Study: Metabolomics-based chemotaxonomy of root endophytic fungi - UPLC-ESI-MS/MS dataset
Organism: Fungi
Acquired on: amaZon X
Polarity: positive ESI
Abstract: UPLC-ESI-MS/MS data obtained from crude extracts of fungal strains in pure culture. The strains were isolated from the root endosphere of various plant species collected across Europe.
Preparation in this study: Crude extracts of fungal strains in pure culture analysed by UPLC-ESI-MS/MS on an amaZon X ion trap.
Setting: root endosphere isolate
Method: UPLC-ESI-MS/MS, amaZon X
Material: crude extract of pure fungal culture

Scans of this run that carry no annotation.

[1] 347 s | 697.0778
mass_to_charge <- c(303.012, 314.981, 330.985, 331.887, 333.277, 345.103, 347.016, 349.076, 619.043, 647.127, 661.008, 662.006, 663.030, 663.831, 677.032, 677.931, 678.226, 679.004, 679.974, 680.999)
i <- c(2, 1, 5, 1, 1, 2, 2, 3, 2, 1, 29, 21, 5, 1, 10, 2, 1, 100, 38, 6)

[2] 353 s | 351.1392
mass_to_charge <- c(305.028, 306.041, 315.017, 333.028, 333.999)
i <- c(47, 10, 3, 100, 16)

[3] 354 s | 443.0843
mass_to_charge <- c(213.074, 237.987, 261.200, 289.092, 329.172, 347.010, 371.145, 377.150, 380.226, 381.119, 382.023, 396.138, 397.139, 398.150, 405.061, 406.046, 407.166, 408.139, 409.206, 411.034, 412.088, 414.213, 415.492, 423.249, 424.111, 425.201, 426.170, 427.059)
i <- c(7, 7, 8, 15, 10, 8, 7, 8, 15, 17, 8, 7, 8, 9, 14, 8, 27, 11, 12, 8, 13, 6, 8, 31, 46, 100, 62, 8)

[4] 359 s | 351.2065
mass_to_charge <- c(287.047, 305.033, 306.020, 315.046, 332.999, 334.009)
i <- c(3, 24, 4, 3, 100, 22)

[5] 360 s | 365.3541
mass_to_charge <- c(165.024, 263.003, 273.049, 275.067, 276.069, 284.988, 290.997, 291.954, 300.282, 301.017, 302.987, 314.976, 318.010, 319.019, 320.039, 321.026, 329.077, 330.054, 331.981, 333.023, 334.044, 334.944, 337.064, 346.015, 346.992, 347.998, 348.969, 349.144)
i <- c(1, 4, 4, 2, 1, 1, 17, 4, 1, 3, 4, 1, 2, 58, 15, 2, 1, 2, 4, 54, 10, 2, 3, 3, 100, 24, 3, 2)

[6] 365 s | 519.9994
mass_to_charge <- c(257.146, 314.100, 384.072, 386.187, 402.169, 432.149, 434.187, 438.222, 450.170, 452.144, 466.201, 467.080, 468.117, 469.158, 470.151, 472.095, 482.150, 483.128, 484.154, 485.079, 486.112, 487.149, 488.147, 489.219, 500.139, 501.119, 502.162, 503.144)
i <- c(5, 5, 5, 5, 6, 5, 10, 7, 8, 7, 17, 6, 13, 6, 8, 6, 22, 9, 44, 8, 23, 7, 17, 6, 100, 38, 100, 31)

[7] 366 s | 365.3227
mass_to_charge <- c(167.113, 195.010, 261.015, 263.021, 264.014, 272.958, 274.016, 275.100, 280.179, 291.021, 292.046, 300.948, 302.953, 305.022, 314.000, 319.008, 319.997, 321.097, 330.040, 332.035, 333.022, 334.004, 345.161, 345.865, 346.082, 346.996, 348.013, 348.969)
i <- c(3, 1, 2, 4, 1, 2, 3, 3, 1, 21, 2, 4, 4, 1, 1, 39, 8, 2, 1, 4, 40, 8, 2, 2, 4, 100, 22, 3)

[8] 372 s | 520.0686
mass_to_charge <- c(216.043, 228.051, 240.016, 434.173, 448.069, 450.144, 452.201, 454.208, 457.248, 464.145, 466.163, 467.138, 468.192, 469.136, 470.174, 472.110, 474.100, 482.142, 483.134, 484.092, 485.122, 486.144, 487.152, 488.134, 500.154, 501.076, 502.141, 503.108)
i <- c(6, 5, 5, 6, 5, 10, 7, 8, 6, 6, 11, 5, 26, 5, 11, 6, 5, 15, 10, 33, 13, 25, 7, 18, 73, 33, 100, 30)

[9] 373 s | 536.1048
mass_to_charge <- c(258.031, 358.101, 386.117, 434.145, 450.171, 452.143, 459.211, 466.204, 467.128, 468.157, 469.155, 472.168, 484.146, 485.095, 486.184, 487.158, 498.129, 500.163, 501.186, 502.135, 503.112, 504.114, 505.110, 507.009, 516.164, 517.144, 518.138, 519.174)
i <- c(9, 7, 8, 18, 16, 8, 7, 13, 8, 27, 13, 11, 31, 13, 30, 10, 12, 25, 10, 55, 10, 29, 13, 7, 76, 50, 100, 26)

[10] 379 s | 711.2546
mass_to_charge <- c(332.006, 345.166, 346.096, 347.182, 548.960, 651.300, 661.028, 662.039, 663.014, 674.146, 677.097, 678.061, 679.011, 679.970, 681.016, 691.097, 691.968, 692.990, 693.967, 694.149, 695.063)
i <- c(1, 5, 1, 6, 1, 1, 11, 8, 3, 1, 2, 3, 100, 43, 9, 2, 1, 5, 1, 2, 2)

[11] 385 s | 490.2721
mass_to_charge <- c(239.157, 241.102, 267.179, 285.136, 390.157, 400.176, 401.149, 418.188, 419.178, 420.197, 435.232, 436.167, 437.180, 438.211, 443.162, 452.225, 453.127, 454.153, 455.072, 455.382, 456.173, 457.078, 458.084, 470.155, 471.148, 472.152, 473.152, 474.165)
i <- c(9, 6, 4, 6, 8, 4, 4, 22, 9, 19, 5, 87, 29, 54, 5, 4, 14, 56, 11, 4, 50, 5, 5, 9, 39, 100, 26, 69)

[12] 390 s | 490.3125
mass_to_charge <- c(237.109, 257.171, 372.191, 418.239, 419.255, 420.225, 428.176, 434.187, 435.210, 436.181, 437.198, 438.194, 439.275, 440.179, 442.226, 452.180, 453.176, 454.173, 455.220, 456.195, 457.231, 458.124, 470.173, 471.196, 472.164, 472.701, 473.182, 474.169)
i <- c(4, 4, 3, 9, 5, 7, 4, 3, 5, 41, 16, 27, 3, 5, 3, 11, 12, 46, 16, 21, 7, 12, 41, 35, 100, 3, 26, 17)
